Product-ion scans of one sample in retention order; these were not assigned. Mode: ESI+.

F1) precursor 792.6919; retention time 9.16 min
158.9732 9
184.0755 23
200.9583 6
226.9530 8
352.2819 7
360.3300 100
361.3354 17
361.8753 7
453.3324 7
454.3365 12
455.3536 45
456.3520 23
457.4005 10
458.4102 8
540.8966 7
551.7957 6
605.5483 7
606.5583 15
611.5483 8
614.7417 8
634.8082 9
671.7234 8

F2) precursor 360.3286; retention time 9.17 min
90.9769 100
158.9633 27
201.0458 35
201.1304 8
225.0061 21
226.9537 33
268.2974 33
288.1251 32
302.1696 33
321.2175 33
344.2302 8

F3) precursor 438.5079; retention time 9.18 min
141.0639 2
158.9647 3
186.2247 7
207.1901 2
212.2451 2
214.2533 2
234.9349 2
240.9178 2
242.2847 6
256.8976 2
319.2487 2
326.8605 2
355.4153 2
358.1558 2
371.1680 1
383.2076 2
401.4338 1
435.2450 2
436.1797 1
436.2295 2
436.4457 1
438.5080 100

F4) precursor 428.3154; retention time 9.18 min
158.9655 100
159.0927 19
163.0582 29
180.1101 24
201.1615 34
226.9586 29
343.8500 21
344.8523 40
345.8419 19
347.1979 21
360.3210 18
380.3416 22

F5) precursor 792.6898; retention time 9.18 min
135.0036 16
140.1436 15
164.9928 17
184.0757 28
214.9297 15
319.2558 15
321.7106 16
337.9414 15
360.3268 100
361.3285 36
402.1439 15
438.4770 20
455.3523 44
456.2949 14
456.3610 19
502.7869 14
591.2509 14
657.2719 15
674.2739 23
725.4971 16
756.9727 16
789.5915 17

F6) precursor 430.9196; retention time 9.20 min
123.1232 28
129.9870 18
158.9655 100
159.9725 22
163.2133 2
191.1101 27
226.9533 22
262.9133 25
268.2909 6
278.9134 21
300.8903 40
311.2910 15
312.2995 16
320.1347 15
320.8901 14
322.8646 19
322.8968 23
428.3594 15
429.3260 27

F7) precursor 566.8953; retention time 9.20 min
158.9673 55
159.1203 12
159.9650 20
173.0860 14
211.1564 13
212.1118 15
214.1805 12
226.9535 100
226.9927 16
227.9584 13
254.9078 14
263.0359 13
270.9214 13
338.8383 12
371.1641 15
385.1736 14
390.8629 12
403.1902 16
425.3290 14
464.3650 12
476.3726 17
544.8055 18

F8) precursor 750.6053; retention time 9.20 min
158.9647 14
184.0701 18
184.0901 19
226.9502 26
270.9738 11
312.0182 18
343.2561 14
361.3228 15
386.2954 13
397.1191 19
413.2718 100
430.7269 17
474.9446 14
480.8178 12
527.8588 16
572.8000 13
574.8071 14
590.7912 17
710.3660 15
717.4649 14
747.4116 15
747.5677 14

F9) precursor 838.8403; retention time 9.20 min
158.9624 37
226.9545 32
260.0748 39
265.9781 33
362.9229 100
363.9289 43
392.8513 38
430.9162 54
479.2307 40
481.1016 36
498.9061 34
506.3274 35
558.7974 39
573.8675 34
595.3130 36
596.4207 36
653.5463 34
670.2851 40
678.7359 36
697.2459 35
776.5522 34
836.6147 33

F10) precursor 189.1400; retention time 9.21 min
106.9058 12
128.0632 12
128.9634 41
134.0974 100
135.1100 47
147.1124 34
149.1208 16

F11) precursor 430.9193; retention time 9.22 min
140.9599 16
151.0750 15
158.0227 11
158.9659 100
163.1548 11
176.0916 13
179.0646 14
186.9227 17
191.1034 13
224.9374 14
226.9519 48
272.9167 13
296.0636 12
302.7061 11
327.1772 13
337.2211 11
344.8878 14
384.3031 12
389.2071 15
428.3141 17
429.2867 21
429.3199 17

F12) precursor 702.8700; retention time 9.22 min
132.9902 20
196.0013 21
200.9555 25
207.1041 23
226.9535 100
226.9927 19
229.2200 20
276.1284 22
294.9427 47
295.9403 20
339.2818 18
361.3354 31
362.3297 17
362.9348 54
365.1412 28
429.3897 23
430.9170 25
437.2610 18
439.5153 18
460.3510 18
519.1299 18
568.3362 18

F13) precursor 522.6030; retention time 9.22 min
120.9883 14
160.9658 8
165.0669 13
199.1371 14
231.9277 11
250.9293 13
254.2469 12
271.3265 11
272.9233 14
275.0778 8
322.8590 10
323.2115 14
362.8603 17
369.1616 10
385.1892 8
390.8550 11
413.2748 10
454.1378 12
518.5179 10
520.4296 10
520.5275 8
522.6064 100

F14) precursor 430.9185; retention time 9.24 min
90.9826 14
137.1324 18
140.9599 18
145.1085 13
152.0779 10
156.9313 16
158.9658 100
176.9775 11
226.9575 23
244.9565 12
255.2065 8
301.9171 6
309.2647 13
309.7059 7
310.2174 4
311.2926 13
312.3026 12
318.8825 15
332.1276 3
334.3291 6
357.2299 13
429.3279 12

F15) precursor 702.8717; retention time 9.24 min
97.0664 16
158.9640 26
167.1137 12
184.0728 16
191.0676 11
211.0985 14
226.9541 100
227.9592 10
271.1213 14
273.0811 10
294.9492 30
360.3323 14
361.3270 16
362.9333 32
363.3229 11
365.1118 10
413.2870 12
443.3412 11
516.8651 12
534.7674 11
560.5112 17
687.5266 12

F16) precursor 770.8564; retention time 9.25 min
146.9902 24
184.0763 50
185.0716 23
186.0828 29
226.9523 100
262.1072 26
278.9134 29
294.9454 52
295.9438 26
357.1960 27
360.3210 28
362.9317 35
413.2734 84
430.9194 99
431.9110 26
489.3476 23
502.8181 25
709.4983 41
729.4930 25
767.5435 22
767.8365 22
768.6805 23

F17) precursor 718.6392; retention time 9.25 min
226.9489 38
302.2111 15
312.0182 15
317.2782 16
323.1400 15
330.8883 16
360.3267 100
361.3374 15
378.2874 15
378.9302 16
381.3023 97
381.3670 17
382.3019 44
417.9040 18
447.2679 17
448.9320 15
476.9983 17
486.3672 15
490.8103 16
497.8279 15
520.7953 15
583.7402 19

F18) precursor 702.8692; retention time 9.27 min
107.9681 22
158.9647 24
177.0357 26
184.0744 32
193.1447 29
216.0838 25
226.9556 100
228.9549 34
294.9358 30
327.3033 21
340.3016 24
360.3247 33
361.3379 20
362.9346 48
363.9301 26
367.1797 21
430.9417 24
498.9120 27
499.3878 25
505.4903 33
550.7957 21
635.4401 21

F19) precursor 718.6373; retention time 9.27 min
157.0934 27
158.9672 26
226.9522 35
242.9424 34
310.9317 29
360.3320 57
361.3328 71
381.3024 100
397.3015 26
420.8648 25
440.2708 24
448.9531 33
470.8764 25
478.8212 30
498.3165 27
506.3632 31
528.8469 26
535.8356 28
558.8162 25
608.7806 25
647.4361 30
716.9479 26

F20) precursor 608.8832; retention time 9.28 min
158.9647 34
164.9218 37
200.9556 100
226.9567 38
251.1379 33
253.0998 36
265.9749 28
268.2256 27
271.1311 36
274.2169 35
291.1293 32
323.0971 34
347.1979 28
366.3336 31
370.2330 29
391.8579 38
403.3141 36
404.9224 31
438.7980 34
521.8177 33
577.3961 30
606.8958 31

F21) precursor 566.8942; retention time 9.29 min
90.9813 10
131.0829 7
134.9990 8
142.9374 10
158.9644 43
159.9725 7
160.9759 6
221.9803 6
226.9547 100
229.0483 7
239.9519 6
255.2288 8
265.1965 8
268.1605 6
286.9068 7
298.9196 8
390.8697 12
395.2493 7
462.7924 6
501.3733 9
522.7820 8
548.7984 6

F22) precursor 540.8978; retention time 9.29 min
129.9892 31
135.0036 24
166.0554 22
181.0889 20
181.1613 22
200.9530 100
201.9611 13
282.3306 22
292.9011 27
302.1731 21
325.1752 25
405.3430 20
407.2163 22
430.8591 21
462.8652 12
485.2881 28
497.2908 32
520.5819 14
521.5905 27
536.0798 11
538.5836 19
538.6310 40

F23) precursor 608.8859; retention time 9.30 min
96.0203 15
130.9964 16
137.1324 17
142.9422 16
193.0866 15
200.9535 100
201.9596 13
226.9620 13
266.9723 18
270.9847 21
293.1396 19
316.2156 18
319.2274 13
329.2143 17
336.9212 15
443.3873 17
452.7817 15
464.3135 17
517.3992 15
576.4066 19
580.7005 13
588.6019 16

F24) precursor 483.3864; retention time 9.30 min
140.9599 26
162.9388 40
217.1236 32
230.9376 18
296.1664 19
301.1361 22
302.8827 27
322.8646 13
330.8883 25
346.1270 21
402.2556 21
425.2757 33
437.3609 24
441.3015 38
450.7639 37
479.0869 14
481.2674 24
481.3635 37
481.4115 29
481.5469 33
481.5862 37
483.3830 100

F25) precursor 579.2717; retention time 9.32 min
142.9412 74
144.9383 13
158.9622 11
164.9216 100
166.9156 11
182.9335 13
249.1607 12
256.8880 14
284.2868 10
286.3105 12
308.1772 15
308.9092 11
330.8932 18
411.9044 14
420.8915 11
429.8476 10
512.3009 10
542.9443 20
548.8031 11
576.3970 13
577.0040 10
577.3339 11

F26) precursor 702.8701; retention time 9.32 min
158.9657 29
163.8241 18
195.0023 23
226.9535 100
227.9604 16
242.9423 15
294.9434 21
322.8574 15
345.2315 16
349.2702 15
361.9510 16
362.9328 34
395.9064 15
430.9231 19
440.8473 16
474.8318 15
534.5281 15
542.2814 15
549.4560 17
561.4963 16
671.3624 18
700.5605 16

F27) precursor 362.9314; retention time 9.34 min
158.9667 66
164.9212 38
165.0184 13
183.0089 42
226.9507 38
230.0584 11
232.0580 26
264.8628 19
268.2974 24
282.8759 100
296.0499 39
300.8944 34

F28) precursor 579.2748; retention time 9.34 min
142.9402 29
144.9455 10
151.1271 9
164.9220 100
200.9555 7
226.9540 9
236.9249 9
240.9178 10
241.1403 9
251.0933 11
283.1940 10
330.8993 7
347.8842 9
353.2762 9
363.8580 8
373.1759 10
448.8519 8
461.2652 7
511.2879 13
576.2489 8
576.3827 8
577.7500 10

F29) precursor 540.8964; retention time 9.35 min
158.9677 29
162.9464 22
166.0990 26
181.0916 20
200.9557 100
226.9585 19
227.9592 16
251.1217 26
268.9726 23
283.2710 20
286.1926 30
337.9341 19
345.2315 18
359.8527 22
374.0607 21
390.8539 15
427.2767 21
478.8343 14
523.2417 17
534.7766 23
538.6125 29
539.2870 14

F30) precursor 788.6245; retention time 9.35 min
158.9672 8
159.9725 8
184.0748 100
198.9798 8
200.9442 10
209.0822 7
226.9551 32
242.9174 9
244.9845 8
272.9529 9
380.9435 8
446.9114 8
526.4103 8
574.8022 10
574.8452 9
603.0294 8
603.5525 9
606.5435 9
606.5753 7
611.4155 11
663.2704 8
788.6226 16
